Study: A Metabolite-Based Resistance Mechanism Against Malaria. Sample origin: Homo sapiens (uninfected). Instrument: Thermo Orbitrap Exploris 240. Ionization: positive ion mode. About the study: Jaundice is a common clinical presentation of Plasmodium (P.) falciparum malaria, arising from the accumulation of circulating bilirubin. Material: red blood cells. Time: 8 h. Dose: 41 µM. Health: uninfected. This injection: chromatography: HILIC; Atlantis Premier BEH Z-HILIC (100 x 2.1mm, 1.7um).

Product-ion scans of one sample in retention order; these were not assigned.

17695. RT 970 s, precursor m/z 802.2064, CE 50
913.7086 / 70
1328.2578 / 75
2581.4402 / 80
2920.1526 / 100
3279.0149 / 85

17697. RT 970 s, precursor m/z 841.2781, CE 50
447.3913 / 37
538.2214 / 41
554.3020 / 52
654.3572 / 93
767.4367 / 100
768.4327 / 43
806.9259 / 48

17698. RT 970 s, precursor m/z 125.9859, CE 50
77.9701 / 27
84.9595 / 48
89.0942 / 27
108.0445 / 100

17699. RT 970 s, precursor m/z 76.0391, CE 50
42.2560 / 47
61.5541 / 38
76.0394 / 100

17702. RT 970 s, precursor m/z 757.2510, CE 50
465.8853 / 100

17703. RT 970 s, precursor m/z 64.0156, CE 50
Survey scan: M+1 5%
42.1933 / 75
42.5700 / 86
43.2328 / 91
44.6740 / 79
45.9097 / 100
46.8700 / 76
48.9550 / 78
49.0716 / 80
50.2268 / 97
51.8135 / 89
53.7863 / 76
54.1224 / 82
55.0696 / 74
55.5153 / 74
57.2817 / 91
58.8306 / 90
60.1098 / 82
60.7624 / 75
61.9786 / 93

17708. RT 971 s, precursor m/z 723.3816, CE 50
547.8032 / 93
587.7032 / 100

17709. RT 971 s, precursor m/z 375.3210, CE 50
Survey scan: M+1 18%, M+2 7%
82.0516 / 91
173.9316 / 93
214.8543 / 84
306.1185 / 100

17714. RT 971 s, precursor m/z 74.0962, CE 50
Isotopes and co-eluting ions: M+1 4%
46.0650 / 11
74.0963 / 100

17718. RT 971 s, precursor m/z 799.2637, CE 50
539.8216 / 93
545.6415 / 67
607.3380 / 75
767.4401 / 100
799.2623 / 99

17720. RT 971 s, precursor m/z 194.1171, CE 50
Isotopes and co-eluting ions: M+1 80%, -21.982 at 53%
58.0652 / 25
107.0493 / 24
135.0437 / 100
194.1172 / 52

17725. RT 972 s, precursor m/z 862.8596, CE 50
110.0715 / 100
129.1022 / 75
148.1919 / 53
421.9717 / 48
591.1884 / 51

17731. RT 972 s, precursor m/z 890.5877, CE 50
654.3569 / 100
706.5421 / 58
767.4344 / 89
772.4262 / 60
813.4619 / 46
866.4929 / 67

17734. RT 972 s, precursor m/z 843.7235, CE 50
670.0721 / 89
752.2802 / 100

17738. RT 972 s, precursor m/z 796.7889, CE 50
654.3650 / 100

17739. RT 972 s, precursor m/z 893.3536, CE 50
554.2764 / 60
654.3539 / 100
767.4468 / 75
867.4700 / 51

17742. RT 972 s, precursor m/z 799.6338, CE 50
415.2704 / 76
794.8872 / 100

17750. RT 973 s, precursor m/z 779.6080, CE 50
790.4911 / 100
1107.0006 / 94
1113.2996 / 79

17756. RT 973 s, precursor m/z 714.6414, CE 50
415.7787 / 80
427.8911 / 83
440.1656 / 99
511.4879 / 82
586.3727 / 88
614.4622 / 90
644.9644 / 95
656.0766 / 90
674.5696 / 100

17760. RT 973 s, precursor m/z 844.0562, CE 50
767.4355 / 100

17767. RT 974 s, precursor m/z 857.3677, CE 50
480.2864 / 77
512.2925 / 61
661.4149 / 76
682.6244 / 73
689.8671 / 62
725.9237 / 91
789.9941 / 78
848.4677 / 64
857.3761 / 100

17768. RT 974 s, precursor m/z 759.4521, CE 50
695.3605 / 100

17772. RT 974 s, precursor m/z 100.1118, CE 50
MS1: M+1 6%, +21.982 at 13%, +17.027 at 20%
55.0542 / 20
100.1120 / 100

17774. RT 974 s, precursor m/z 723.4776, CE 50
486.7100 / 98
594.3213 / 100

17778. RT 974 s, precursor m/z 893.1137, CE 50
654.3571 / 100

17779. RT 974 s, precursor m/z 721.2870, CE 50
84.0810 / 61
86.0962 / 41
110.0711 / 100
120.0807 / 33

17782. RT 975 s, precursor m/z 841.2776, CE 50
467.1855 / 47
497.2133 / 54
553.3000 / 68
654.3572 / 100
767.4469 / 95
768.4554 / 50
807.4162 / 51
820.4821 / 56

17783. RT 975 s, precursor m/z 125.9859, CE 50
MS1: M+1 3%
41.9575 / 37
84.0089 / 36
84.9597 / 65
85.9527 / 31
92.0312 / 35
108.0444 / 100

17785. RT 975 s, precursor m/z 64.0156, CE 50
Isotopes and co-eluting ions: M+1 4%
41.0891 / 98
41.3773 / 85
42.0614 / 75
43.7049 / 92
44.0266 / 94
44.3543 / 91
44.5628 / 90
45.4180 / 92
45.4659 / 94
46.4524 / 94
47.2811 / 88
47.2935 / 90
48.8088 / 99
49.8769 / 100
51.8936 / 69
55.0809 / 73
58.0554 / 73
58.1522 / 85
60.0507 / 79
60.2783 / 89

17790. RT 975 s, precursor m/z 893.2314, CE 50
434.7722 / 79
442.0055 / 84
767.4502 / 100

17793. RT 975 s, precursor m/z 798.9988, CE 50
528.7313 / 98
620.6600 / 100

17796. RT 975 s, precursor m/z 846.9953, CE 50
844.1409 / 100

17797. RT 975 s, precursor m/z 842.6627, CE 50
837.7674 / 100

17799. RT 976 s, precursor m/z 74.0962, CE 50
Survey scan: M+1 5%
46.0650 / 11
74.0963 / 100

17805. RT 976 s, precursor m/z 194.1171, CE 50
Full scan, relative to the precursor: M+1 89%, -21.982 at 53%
58.0651 / 34
107.0491 / 25
135.0437 / 100
194.1173 / 64

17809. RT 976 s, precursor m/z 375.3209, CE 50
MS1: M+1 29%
64.0333 / 67
73.7660 / 73
79.3363 / 63
131.3013 / 61
228.4259 / 100
302.3493 / 65

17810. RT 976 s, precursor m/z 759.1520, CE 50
2495.0007 / 93
3063.3291 / 100

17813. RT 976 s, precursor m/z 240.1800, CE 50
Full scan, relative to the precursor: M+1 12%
59.4659 / 100
62.7355 / 91
64.8028 / 83
117.2693 / 94
123.0029 / 93
128.6893 / 97
172.1855 / 96

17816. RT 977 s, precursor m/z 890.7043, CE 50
400.1662 / 40
553.3050 / 46
593.3307 / 38
654.3633 / 72
724.9021 / 42
767.4396 / 100
772.9133 / 56
786.4407 / 39

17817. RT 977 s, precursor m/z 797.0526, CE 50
469.5828 / 96
767.4405 / 100

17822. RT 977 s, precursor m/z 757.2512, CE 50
682.8521 / 100

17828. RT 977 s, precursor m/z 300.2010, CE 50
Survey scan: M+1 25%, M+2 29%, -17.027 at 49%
61.6578 / 73
79.3770 / 79
81.2841 / 73
89.0599 / 100
108.8025 / 78
138.7536 / 70
156.1663 / 71
221.3927 / 79
225.7019 / 88
289.3372 / 71

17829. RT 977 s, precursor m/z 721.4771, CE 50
574.0695 / 100

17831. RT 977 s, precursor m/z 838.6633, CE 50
2328.5354 / 98
2586.6082 / 100

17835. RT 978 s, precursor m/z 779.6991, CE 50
556.8696 / 100
714.4189 / 100

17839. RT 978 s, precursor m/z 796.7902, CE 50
421.5536 / 93
725.2894 / 100

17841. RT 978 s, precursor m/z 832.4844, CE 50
1338.6674 / 80
3167.4207 / 100

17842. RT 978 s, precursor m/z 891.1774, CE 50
592.8489 / 48
654.3636 / 50
655.3895 / 49
750.4783 / 63
767.4372 / 100

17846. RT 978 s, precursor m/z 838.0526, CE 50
110.0709 / 100
146.1552 / 61
178.1312 / 63
332.3776 / 60
349.3257 / 61

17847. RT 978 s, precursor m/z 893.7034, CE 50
402.7912 / 100

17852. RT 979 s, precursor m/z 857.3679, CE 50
534.5630 / 57
725.9205 / 100
790.5065 / 67
817.3240 / 96
